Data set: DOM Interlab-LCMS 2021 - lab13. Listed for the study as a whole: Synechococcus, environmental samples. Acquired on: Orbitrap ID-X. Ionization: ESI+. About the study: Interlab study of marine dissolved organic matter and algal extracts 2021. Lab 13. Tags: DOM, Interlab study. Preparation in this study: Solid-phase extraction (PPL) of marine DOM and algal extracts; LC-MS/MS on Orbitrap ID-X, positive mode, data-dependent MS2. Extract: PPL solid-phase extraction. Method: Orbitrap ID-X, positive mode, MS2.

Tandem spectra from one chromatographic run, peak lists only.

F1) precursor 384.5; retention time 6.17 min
m/z 201.3:0.295, 245.4:0.318, 247.3:0.310, 273.4:0.318, 289.4:0.346, 291.4:0.311, 291.4:0.384, 305.4:0.299, 307.4:0.318, 323.4:0.428, 323.5:0.283, 333.5:0.651, 351.5:0.698, 351.5:1.000, 369.5:0.439, 369.5:0.656.

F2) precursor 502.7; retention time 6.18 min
m/z 173.5:0.397, 371.5:0.314, 389.5:0.422, 403.5:0.339, 407.5:0.441, 417.5:0.391, 421.6:0.390, 435.6:0.563, 435.6:0.357, 439.6:0.313, 449.6:0.567, 449.6:0.535, 453.6:0.402, 467.6:1.000, 467.7:0.672, 468.6:0.331, 470.7:0.179, 485.6:0.433, 485.7:0.326, 486.7:0.274, 502.7:0.193, 502.7:0.447.

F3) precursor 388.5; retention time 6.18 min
m/z 247.3:0.162, 265.4:0.192, 275.4:0.167, 293.4:0.328, 307.4:0.245, 311.4:0.165, 321.4:0.176, 325.5:0.334, 335.4:0.211, 335.5:0.183, 339.4:0.262, 353.5:0.534, 353.5:0.270, 371.5:0.274, 388.6:0.584, 388.6:1.000.

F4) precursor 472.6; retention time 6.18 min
m/z 313.4:0.255, 359.5:0.259, 363.5:0.241, 373.5:0.243, 377.5:0.385, 391.5:0.425, 405.5:0.130, 405.5:0.493, 409.6:0.273, 419.5:0.609, 419.6:0.521, 423.5:0.362, 437.6:1.000, 437.6:0.618, 438.6:0.238, 455.6:0.526, 455.6:0.240, 472.7:0.223, 472.7:0.176, 472.7:0.206.

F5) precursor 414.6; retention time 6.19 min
m/z 289.4:0.160, 303.4:0.399, 321.4:0.471, 321.5:0.338, 331.4:0.177, 335.4:0.366, 335.5:0.448, 349.4:0.344, 349.5:0.453, 353.5:0.472, 363.5:0.397, 363.5:0.752, 367.5:0.383, 367.5:0.308, 381.5:1.000, 381.5:0.890, 399.5:0.540, 399.6:0.508.

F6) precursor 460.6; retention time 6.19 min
m/z 319.4:0.283, 329.4:0.231, 347.5:0.390, 365.5:0.533, 379.5:0.436, 383.5:0.243, 389.5:0.211, 393.5:0.464, 397.5:0.312, 407.5:0.465, 407.6:0.416, 411.5:0.365, 425.6:1.000, 425.6:0.399, 426.6:0.258, 443.6:0.327, 460.7:0.341, 460.7:0.441, 460.7:0.218.

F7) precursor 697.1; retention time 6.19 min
m/z 87.1:0.153, 89.1:1.000, 90.2:0.043, 130.2:0.028, 131.2:0.060, 133.2:0.790, 134.2:0.061, 173.5:0.034, 173.5:0.052, 175.3:0.072, 177.3:0.282, 221.4:0.068, 259.5:0.028, 283.5:0.031, 309.5:0.028, 353.6:0.026, 636.0:0.026, 680.1:0.401, 681.1:0.201, 697.1:0.287.

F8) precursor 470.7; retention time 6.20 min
m/z 357.5:0.309, 375.5:0.254, 375.5:0.285, 389.5:0.275, 389.5:0.435, 403.5:0.349, 417.5:0.252, 417.6:0.544, 421.5:0.278, 421.6:0.320, 435.6:0.497, 435.6:1.000, 435.6:0.282, 436.6:0.289, 453.6:0.383, 453.6:0.584, 470.7:0.538, 470.7:0.182.

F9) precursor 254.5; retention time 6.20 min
m/z 84.2:0.267, 107.2:0.024, 109.2:0.026, 111.2:0.132, 121.2:0.028, 135.2:0.009, 149.2:0.029, 167.3:0.061, 177.3:0.023, 194.3:0.025, 195.3:0.041, 198.3:0.050, 236.4:0.057, 237.3:0.031, 254.4:0.030, 254.4:0.060, 254.5:1.000.

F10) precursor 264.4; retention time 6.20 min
m/z 55.1:0.153, 73.1:0.263, 115.2:0.398, 119.2:0.119, 150.2:0.071, 186.2:0.011, 204.3:0.060, 204.3:0.025, 205.3:0.021, 232.3:0.072, 232.4:0.052, 246.4:0.034, 264.3:0.024, 264.4:0.114, 264.4:1.000, 264.5:0.212, 264.5:0.031.

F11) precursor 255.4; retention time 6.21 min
m/z 107.2:0.131, 109.2:0.133, 111.2:1.000, 121.2:0.164, 135.2:0.054, 135.2:0.170, 139.2:0.121, 149.2:0.226, 167.3:0.357, 177.2:0.052, 177.3:0.210, 191.3:0.155, 195.3:0.319, 209.3:0.138, 223.3:0.062, 223.3:0.111, 237.3:0.128, 255.4:0.161, 255.5:0.482.

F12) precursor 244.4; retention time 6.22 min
m/z 81.2:0.045, 109.2:0.020, 124.2:0.231, 141.2:0.022, 152.2:0.067, 156.3:0.134, 173.5:0.040, 184.3:0.635, 212.3:1.000, 244.4:0.020, 244.4:0.031, 244.4:0.021.

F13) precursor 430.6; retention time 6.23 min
m/z 277.4:0.274, 319.4:0.137, 319.4:0.337, 323.4:0.224, 337.4:0.225, 337.5:0.397, 347.5:0.355, 351.5:0.277, 351.5:0.364, 365.4:0.204, 365.5:0.512, 369.5:0.221, 369.5:0.285, 379.5:0.654, 383.5:0.308, 397.5:0.307, 397.5:1.000, 415.6:0.374.

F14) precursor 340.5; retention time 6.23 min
m/z 173.3:0.405, 203.3:0.430, 231.3:0.222, 262.4:0.441, 263.4:0.540, 277.4:0.383, 280.4:0.594, 305.4:0.427, 305.4:0.699, 308.4:0.844, 322.4:0.509, 323.4:0.690, 323.5:0.779, 340.5:0.943, 340.5:1.000, 340.5:0.864, 340.6:0.806.

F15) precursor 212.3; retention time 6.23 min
m/z 69.1:0.028, 81.2:0.233, 89.0:0.124, 96.2:0.095, 109.2:0.110, 124.2:0.693, 148.1:0.032, 152.2:0.138, 152.3:0.203, 156.3:0.287, 166.3:0.080, 173.5:0.084, 180.3:0.069, 184.3:1.000, 194.2:0.033, 194.3:0.073, 195.3:0.080, 200.8:0.027, 212.2:0.041, 212.3:0.551, 212.3:0.190, 212.4:0.084.

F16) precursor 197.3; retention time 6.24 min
m/z 55.1:0.097, 69.1:0.056, 71.1:0.371, 81.1:0.152, 81.2:0.285, 85.1:0.046, 91.1:0.417, 93.2:0.616, 95.1:0.392, 99.1:0.763, 105.2:0.207, 107.2:0.209, 109.2:0.334, 123.2:0.096, 123.2:0.217, 133.2:0.685, 137.2:0.548, 137.2:0.414, 151.3:0.528, 179.3:1.000, 192.1:0.049, 197.3:0.407.

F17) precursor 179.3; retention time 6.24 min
m/z 55.1:0.094, 57.0:0.085, 79.1:0.183, 81.1:0.146, 91.1:0.396, 93.2:0.187, 95.1:0.372, 105.2:0.429, 109.2:0.165, 115.1:0.108, 119.2:0.442, 123.2:0.071, 123.2:0.142, 133.2:0.335, 137.2:0.329, 146.8:0.082, 151.3:0.222, 161.3:0.197, 179.2:0.254, 179.2:0.173, 179.3:1.000, 179.3:0.541.

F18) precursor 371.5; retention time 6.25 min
m/z 173.3:0.320, 231.3:0.421, 233.3:0.312, 249.4:0.306, 259.4:0.347, 277.4:0.495, 291.4:0.500, 293.4:0.314, 305.4:0.314, 309.4:0.453, 319.4:0.336, 323.4:0.348, 337.5:1.000, 354.5:0.400, 355.5:0.778, 371.6:0.477.

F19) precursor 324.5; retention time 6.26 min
m/z 59.1:0.311, 131.2:0.443, 220.3:0.341, 231.3:0.195, 231.3:0.471, 245.4:0.383, 249.4:0.399, 262.3:0.206, 263.4:0.535, 266.4:0.428, 266.4:0.435, 276.4:0.347, 277.3:0.523, 291.4:0.767, 294.4:0.884, 294.4:0.591, 308.5:0.459, 309.4:0.367, 309.4:1.000.

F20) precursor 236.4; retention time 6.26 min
m/z 93.1:0.048, 106.2:0.070, 119.2:0.062, 120.2:0.038, 135.2:0.043, 149.2:0.039, 173.5:0.061, 176.2:0.059, 176.3:0.199, 177.2:0.023, 177.3:0.055, 178.2:0.047, 191.3:0.188, 204.3:0.756, 236.3:0.154, 236.4:0.110, 236.4:1.000, 236.4:0.087.

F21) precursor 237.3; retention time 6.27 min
m/z 60.1:0.142, 105.2:0.153, 131.2:0.169, 135.2:0.172, 149.2:0.183, 163.2:0.148, 173.5:0.183, 177.2:0.140, 177.3:0.382, 178.2:1.000, 191.3:0.186, 205.3:0.082, 205.3:0.140, 205.3:0.232, 219.3:0.273, 237.3:0.356, 237.4:0.250, 237.4:0.363, 237.4:0.225.

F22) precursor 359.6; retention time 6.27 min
m/z 102.2:0.478, 120.2:0.269, 219.3:0.268, 242.4:1.000, 247.3:0.351, 265.4:0.408, 279.4:0.326, 293.4:0.311, 297.4:0.363, 307.4:0.341, 311.4:0.341, 325.5:0.751, 343.5:0.428, 359.5:0.451, 359.6:0.340, 359.6:0.315.

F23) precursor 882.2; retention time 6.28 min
m/z 100.7:0.069, 102.2:0.063, 103.6:0.053, 105.3:0.069, 109.2:0.066, 115.5:0.075, 130.7:0.079, 136.0:0.093, 138.5:0.081, 164.4:0.107, 173.5:1.000, 173.5:0.508, 204.4:0.097, 207.9:0.092, 242.3:0.092, 244.6:0.094, 264.1:0.108, 281.4:0.103, 305.7:0.110, 422.6:0.110, 448.9:0.104.

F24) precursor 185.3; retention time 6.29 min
m/z 55.1:0.062, 55.1:0.073, 61.1:0.021, 67.1:0.063, 71.1:0.037, 79.1:0.254, 81.2:0.202, 91.1:0.104, 93.2:0.282, 97.2:0.060, 105.2:0.164, 107.2:0.532, 109.2:0.177, 121.2:0.282, 125.2:0.294, 131.2:0.264, 149.2:1.000, 167.3:0.476.

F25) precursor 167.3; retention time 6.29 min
m/z 55.1:0.092, 55.1:0.086, 61.1:0.038, 67.1:0.068, 71.1:0.056, 79.1:0.496, 81.2:0.295, 85.0:0.067, 91.1:0.168, 93.2:0.384, 97.2:0.038, 105.2:0.225, 107.2:0.830, 109.2:0.393, 121.2:0.285, 125.2:0.163, 131.2:0.330, 149.2:1.000, 167.3:0.428.

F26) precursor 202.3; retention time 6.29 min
m/z 55.1:0.022, 79.1:0.096, 81.2:0.065, 91.1:0.046, 93.2:0.127, 97.2:0.029, 105.2:0.083, 107.2:0.319, 109.2:0.098, 121.2:0.174, 125.2:0.144, 131.2:0.150, 149.2:0.861, 167.3:1.000, 185.3:0.255, 202.4:0.021.

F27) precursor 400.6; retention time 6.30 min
m/z 277.4:0.438, 305.4:0.538, 319.4:0.586, 319.5:0.445, 323.4:0.488, 337.5:0.584, 347.5:0.470, 347.5:0.479, 351.5:0.635, 365.5:0.998, 365.5:0.912, 383.5:0.950, 383.5:0.531, 400.6:0.519, 400.6:0.587, 400.6:1.000.

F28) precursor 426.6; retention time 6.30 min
m/z 103.1:0.881, 113.1:0.172, 131.2:0.164, 163.2:0.635, 219.3:0.117, 271.4:0.289, 313.4:0.318, 331.4:0.353, 345.5:0.443, 349.5:0.290, 359.5:0.328, 363.5:0.459, 373.5:0.414, 377.5:0.407, 391.5:1.000, 391.6:0.332, 408.6:0.330, 409.6:0.944, 426.6:0.610, 426.6:0.553, 426.7:0.196.

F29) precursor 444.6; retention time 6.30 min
m/z 319.4:0.157, 319.4:0.355, 333.4:0.342, 333.5:0.426, 351.5:0.489, 351.5:0.359, 361.5:0.401, 365.5:0.322, 365.5:0.343, 379.5:0.357, 379.5:0.517, 383.5:0.439, 393.5:0.348, 393.5:0.570, 411.5:0.708, 411.6:1.000, 429.6:0.402.

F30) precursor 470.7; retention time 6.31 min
m/z 329.5:0.261, 357.5:0.300, 375.5:0.334, 389.5:0.264, 389.5:0.421, 403.5:0.340, 407.5:0.229, 407.6:0.336, 417.6:0.535, 421.5:0.244, 421.6:0.238, 435.6:0.483, 435.6:1.000, 435.6:0.225, 453.6:0.408, 453.6:0.558, 470.7:0.370, 470.7:0.164.

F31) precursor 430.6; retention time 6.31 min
m/z 289.4:0.274, 317.4:0.321, 335.4:0.518, 345.4:0.227, 349.5:0.460, 349.5:0.291, 353.5:0.266, 363.5:0.387, 363.5:0.265, 367.5:0.412, 377.5:0.420, 377.5:0.400, 381.5:0.411, 395.5:1.000, 395.6:0.594, 413.6:0.434, 430.7:0.442, 430.7:0.336.

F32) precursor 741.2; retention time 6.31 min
m/z 87.1:0.215, 89.1:1.000, 90.2:0.067, 117.2:0.033, 131.2:0.063, 133.2:0.903, 134.2:0.058, 146.8:0.036, 146.9:0.050, 146.9:0.040, 146.9:0.031, 173.5:0.056, 175.3:0.058, 177.3:0.268, 221.4:0.044, 248.6:0.030, 265.4:0.035, 441.7:0.038, 724.2:0.408, 725.2:0.282, 741.2:0.321, 741.5:0.031.

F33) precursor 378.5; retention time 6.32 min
m/z 157.2:0.018, 158.2:0.592, 159.2:0.033, 173.5:0.034, 205.3:0.040, 220.3:0.102, 330.4:0.075, 331.4:0.024, 345.4:0.022, 346.5:0.056, 347.5:0.018, 347.5:0.018, 348.4:0.069, 360.5:0.066, 361.5:0.032, 363.5:0.025, 378.5:1.000, 378.6:0.066, 378.6:0.129, 378.6:0.068.

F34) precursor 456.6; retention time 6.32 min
m/z 315.4:0.241, 343.5:0.237, 357.5:0.233, 361.5:0.370, 375.5:0.403, 379.5:0.219, 389.5:0.388, 393.5:0.325, 403.5:0.479, 403.6:0.258, 407.5:0.100, 407.5:0.321, 421.5:0.254, 421.6:1.000, 421.6:0.390, 439.6:0.601, 456.6:0.410, 456.7:0.116, 456.7:0.134.

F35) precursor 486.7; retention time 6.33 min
m/z 359.5:0.318, 373.5:0.144, 373.5:0.419, 387.5:0.268, 391.5:0.390, 401.5:0.338, 405.5:0.273, 405.6:0.454, 419.5:0.259, 419.5:0.539, 433.6:0.820, 433.6:0.366, 437.6:0.356, 451.6:0.390, 451.6:1.000, 451.6:0.382, 452.6:0.348, 469.6:0.422, 469.7:0.223, 486.7:0.182, 486.7:0.355, 486.7:0.139.

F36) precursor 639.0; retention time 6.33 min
m/z 77.1:0.121, 95.1:0.247, 118.1:0.126, 121.2:0.072, 145.2:0.270, 147.2:1.000, 165.2:0.049, 173.5:0.111, 189.3:0.135, 191.3:0.319, 235.3:0.137, 279.4:0.072, 551.8:0.138, 585.9:0.228, 586.9:0.106, 595.9:0.057, 604.8:0.066, 621.8:0.076, 638.9:0.079, 638.9:0.077, 638.9:0.065, 639.0:0.145.

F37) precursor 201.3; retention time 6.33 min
m/z 55.1:0.094, 67.1:0.202, 69.1:0.051, 81.1:0.055, 81.2:0.585, 91.1:0.321, 93.2:0.231, 95.2:0.363, 101.1:0.094, 109.2:0.687, 109.2:0.266, 119.2:0.649, 123.2:0.201, 128.0:0.037, 137.2:1.000, 137.2:0.742, 151.2:0.141, 183.3:0.149, 201.3:0.042, 201.3:0.161, 201.3:0.257, 201.4:0.225.

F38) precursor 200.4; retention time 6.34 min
m/z 56.0:0.089, 57.1:0.044, 81.2:0.055, 95.2:0.065, 97.1:0.049, 109.2:0.052, 114.2:0.045, 115.1:0.245, 118.1:0.036, 119.2:0.053, 126.2:0.075, 136.1:0.086, 137.2:0.075, 137.2:0.068, 140.3:0.042, 159.1:0.104, 168.3:0.122, 171.3:0.055, 173.5:0.055, 200.3:0.673, 200.4:1.000, 200.4:0.056.

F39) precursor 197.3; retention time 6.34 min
m/z 55.1:0.152, 69.1:0.031, 81.2:0.151, 85.1:0.033, 91.1:0.217, 93.2:0.245, 95.1:0.155, 101.1:0.082, 105.2:0.189, 107.2:0.438, 119.2:0.302, 123.2:0.029, 133.2:0.571, 135.3:0.411, 137.2:0.171, 137.2:0.295, 151.3:0.173, 161.3:0.314, 165.2:0.199, 179.3:0.985, 197.3:1.000.

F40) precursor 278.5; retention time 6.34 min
m/z 107.2:0.098, 119.2:0.053, 121.2:0.338, 124.2:0.066, 145.2:0.047, 149.2:0.040, 149.2:0.058, 149.2:0.097, 169.2:0.041, 173.3:0.048, 173.5:0.051, 181.3:0.058, 201.2:0.089, 219.3:0.268, 219.3:0.063, 278.4:0.062, 278.4:0.127, 278.4:0.099, 278.5:0.292, 278.5:1.000.

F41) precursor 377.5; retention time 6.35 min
m/z 143.2:0.040, 158.2:1.000, 205.3:0.066, 208.3:0.032, 220.3:0.163, 285.4:0.078, 317.5:0.068, 330.4:0.128, 345.4:0.063, 345.5:0.114, 346.4:0.116, 346.5:0.067, 348.4:0.130, 360.5:0.137, 360.5:0.069, 363.5:0.054, 377.5:0.090, 377.5:0.089, 377.5:0.316, 377.6:0.435, 377.6:0.684.

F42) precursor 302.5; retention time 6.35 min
m/z 214.4:0.085, 229.4:0.200, 230.4:0.013, 259.3:0.019, 286.3:0.016, 287.3:0.241, 288.3:0.042, 302.4:0.828, 302.5:1.000.

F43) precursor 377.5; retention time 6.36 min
m/z 143.2:0.060, 158.2:0.964, 205.3:0.054, 220.3:0.156, 317.5:0.103, 330.4:0.094, 332.5:0.082, 343.5:0.091, 345.5:0.238, 346.5:0.104, 346.5:0.087, 348.4:0.129, 359.5:0.079, 360.5:0.091, 360.5:0.119, 377.5:0.134, 377.5:0.136, 377.5:0.564, 377.6:0.568, 377.6:1.000.

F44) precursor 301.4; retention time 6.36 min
m/z 214.4:0.166, 229.4:0.375, 259.3:0.053, 286.3:0.080, 287.3:1.000, 288.3:0.046.

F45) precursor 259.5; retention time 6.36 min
m/z 55.1:0.190, 55.1:0.132, 60.1:0.764, 72.1:0.108, 84.1:0.156, 86.2:0.144, 97.2:0.106, 97.2:0.140, 107.2:0.103, 114.2:0.875, 114.2:0.361, 157.2:0.135, 168.3:1.000, 173.1:0.045, 200.4:0.255, 210.4:0.375, 259.4:0.153, 259.5:0.789.

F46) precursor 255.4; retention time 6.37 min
m/z 69.1:0.089, 95.2:0.309, 109.2:0.284, 111.2:0.274, 115.2:1.000, 119.2:0.319, 123.2:0.293, 135.2:0.152, 135.2:0.359, 149.2:0.305, 177.2:0.120, 177.3:0.658, 191.3:0.348, 195.3:0.476, 209.3:0.323, 223.3:0.320, 224.2:0.134, 237.3:0.419, 255.4:0.371, 255.5:0.547.

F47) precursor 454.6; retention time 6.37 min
m/z 173.5:0.359, 341.5:0.321, 359.5:0.420, 373.5:0.484, 373.5:0.324, 391.5:0.451, 401.5:0.365, 401.6:0.474, 405.5:0.344, 419.5:1.000, 419.6:0.778, 422.6:0.304, 436.6:0.292, 437.6:0.825, 437.6:0.589, 454.6:0.564, 454.7:0.675, 454.7:0.363.

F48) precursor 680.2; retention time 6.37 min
m/z 114.2:0.073, 173.5:0.063, 209.4:0.094, 226.4:0.022, 228.4:0.044, 322.6:0.087, 323.6:0.015, 339.6:0.026, 341.6:0.034, 342.6:0.013, 434.8:0.013, 435.8:0.068, 436.8:0.017, 452.8:0.022, 454.8:0.013, 549.0:0.060, 550.0:0.024, 566.0:0.014, 567.0:0.026, 662.2:0.259, 663.2:0.140, 680.2:1.000.

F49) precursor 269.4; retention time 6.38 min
m/z 101.2:0.100, 109.2:0.057, 111.2:0.074, 121.2:0.081, 123.2:0.265, 125.2:0.102, 147.2:0.067, 163.3:0.091, 165.3:1.000, 177.2:0.022, 187.3:0.157, 205.3:0.119, 209.3:0.086, 223.4:0.058, 233.3:0.078, 251.4:0.141, 269.4:0.063.

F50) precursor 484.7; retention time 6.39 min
m/z 173.5:0.357, 343.5:0.336, 371.5:0.329, 371.5:0.385, 389.5:0.515, 399.5:0.346, 403.5:0.434, 417.5:0.487, 417.6:0.366, 421.6:0.452, 431.6:0.460, 431.6:0.689, 435.6:0.478, 449.6:1.000, 449.6:0.977, 449.7:0.198, 467.6:0.746, 467.7:0.506, 468.7:0.194, 484.7:0.479, 484.7:0.773, 484.7:0.143.

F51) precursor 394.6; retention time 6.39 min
m/z 271.4:0.057, 299.4:0.063, 317.4:0.064, 331.4:0.059, 331.5:0.074, 345.5:0.079, 359.5:0.072, 359.5:0.120, 362.5:0.085, 363.5:0.080, 377.5:0.091, 377.5:0.160, 394.5:0.162, 394.6:0.145, 394.6:1.000, 394.6:0.122.

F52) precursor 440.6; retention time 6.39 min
m/z 327.4:0.236, 345.5:0.340, 359.5:0.342, 366.5:0.239, 373.5:0.135, 373.5:0.257, 377.5:0.292, 387.5:0.406, 391.5:0.316, 405.5:0.362, 405.6:1.000, 406.6:0.243, 408.6:0.235, 423.5:0.306, 423.6:0.689, 440.6:0.262, 440.6:0.620, 440.7:0.357, 440.7:0.114.

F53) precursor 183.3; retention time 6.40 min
m/z 55.1:0.137, 57.0:0.095, 67.1:0.544, 69.1:0.110, 81.2:0.529, 91.1:0.709, 93.2:0.446, 95.1:0.417, 95.2:0.653, 105.2:0.254, 109.2:0.704, 109.2:0.625, 114.1:0.461, 119.2:1.000, 123.2:0.094, 123.2:0.884, 123.2:0.230, 137.2:0.775, 151.2:0.072, 165.3:0.304, 183.2:0.320, 183.3:0.283.

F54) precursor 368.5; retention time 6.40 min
m/z 231.3:0.324, 273.4:0.387, 275.4:0.342, 289.4:0.367, 291.4:0.386, 292.4:0.313, 307.4:0.391, 307.5:0.543, 317.5:0.310, 325.6:1.000, 335.4:0.727, 335.5:0.618, 338.5:0.501, 352.5:0.478, 353.5:0.651, 353.5:0.457.

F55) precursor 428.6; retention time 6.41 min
m/z 287.4:0.273, 315.4:0.409, 333.4:0.295, 333.5:0.376, 347.5:0.348, 347.5:0.462, 361.5:0.412, 365.5:0.352, 365.5:0.397, 375.5:0.645, 379.5:0.411, 393.5:0.693, 393.5:1.000, 411.5:0.384, 411.6:0.751, 428.6:0.476, 428.7:0.166.

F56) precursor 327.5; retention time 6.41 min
m/z 81.2:0.120, 97.1:0.170, 107.2:0.112, 111.1:0.259, 113.2:0.154, 119.2:0.113, 123.2:0.118, 125.2:0.089, 131.2:0.125, 141.2:0.369, 145.2:0.164, 171.2:0.160, 173.2:0.158, 201.4:0.109, 235.4:0.142, 241.4:0.157, 249.4:0.164, 277.4:0.194, 295.5:0.110, 296.4:0.111, 309.5:0.331, 327.5:1.000.

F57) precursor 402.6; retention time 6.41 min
m/z 173.5:0.245, 247.3:0.248, 261.4:0.329, 289.4:0.438, 303.4:0.272, 307.4:0.471, 321.5:0.418, 325.5:0.264, 335.4:0.541, 339.5:0.360, 349.5:0.544, 353.4:0.149, 353.5:0.436, 367.5:1.000, 367.5:0.259, 385.5:0.456, 402.6:0.810, 402.7:0.486.

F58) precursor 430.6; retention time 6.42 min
m/z 285.4:0.113, 289.4:0.220, 317.4:0.300, 317.5:0.225, 331.4:0.225, 335.4:0.438, 349.5:0.428, 353.5:0.233, 363.5:0.401, 367.5:0.382, 377.5:0.406, 377.5:0.390, 381.5:0.363, 395.5:1.000, 395.6:0.410, 413.6:0.521, 430.6:0.303, 430.7:0.249.

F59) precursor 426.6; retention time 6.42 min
m/z 287.4:0.305, 315.4:0.388, 333.4:0.301, 333.5:0.451, 347.5:0.308, 347.5:0.393, 361.5:0.415, 365.5:0.286, 365.5:0.290, 375.5:0.568, 379.5:0.309, 379.5:0.390, 393.5:0.653, 393.5:1.000, 411.5:0.454, 411.6:0.500.

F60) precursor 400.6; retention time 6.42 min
m/z 117.2:1.000, 118.2:0.046, 161.2:0.111, 305.4:0.069, 319.4:0.042, 323.4:0.048, 337.5:0.078, 341.4:0.073, 347.5:0.061, 351.5:0.053, 365.5:0.097, 365.5:0.099, 383.5:0.086, 400.6:0.043, 400.6:0.114, 400.6:0.150.

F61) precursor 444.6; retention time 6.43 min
m/z 303.4:0.253, 331.4:0.334, 345.5:0.229, 349.5:0.372, 359.5:0.258, 363.5:0.395, 377.5:0.457, 381.5:0.323, 391.5:0.576, 391.6:0.224, 395.5:0.410, 409.5:0.262, 409.6:1.000, 409.6:0.245, 410.6:0.220, 427.6:0.565, 444.7:0.351, 444.7:0.112.

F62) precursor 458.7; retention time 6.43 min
m/z 285.4:0.108, 345.5:0.354, 359.5:0.268, 363.5:0.290, 363.5:0.331, 373.5:0.106, 373.5:0.273, 377.5:0.262, 377.5:0.387, 391.5:0.371, 405.6:0.576, 409.5:0.281, 409.6:0.308, 423.5:0.474, 423.6:1.000, 424.6:0.243, 441.6:0.313, 441.6:0.401, 458.7:0.177, 458.7:0.267.

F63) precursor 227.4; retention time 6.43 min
m/z 55.1:0.025, 57.1:0.304, 85.1:0.032, 85.1:0.176, 91.1:0.536, 93.2:0.117, 95.1:0.275, 99.1:0.205, 109.2:0.392, 113.2:1.000, 123.2:0.052, 135.2:0.161, 145.2:0.247, 149.2:0.195, 163.3:0.355, 167.2:0.114, 177.2:0.037, 191.3:0.583, 209.3:0.459, 213.2:0.022, 227.4:0.168.
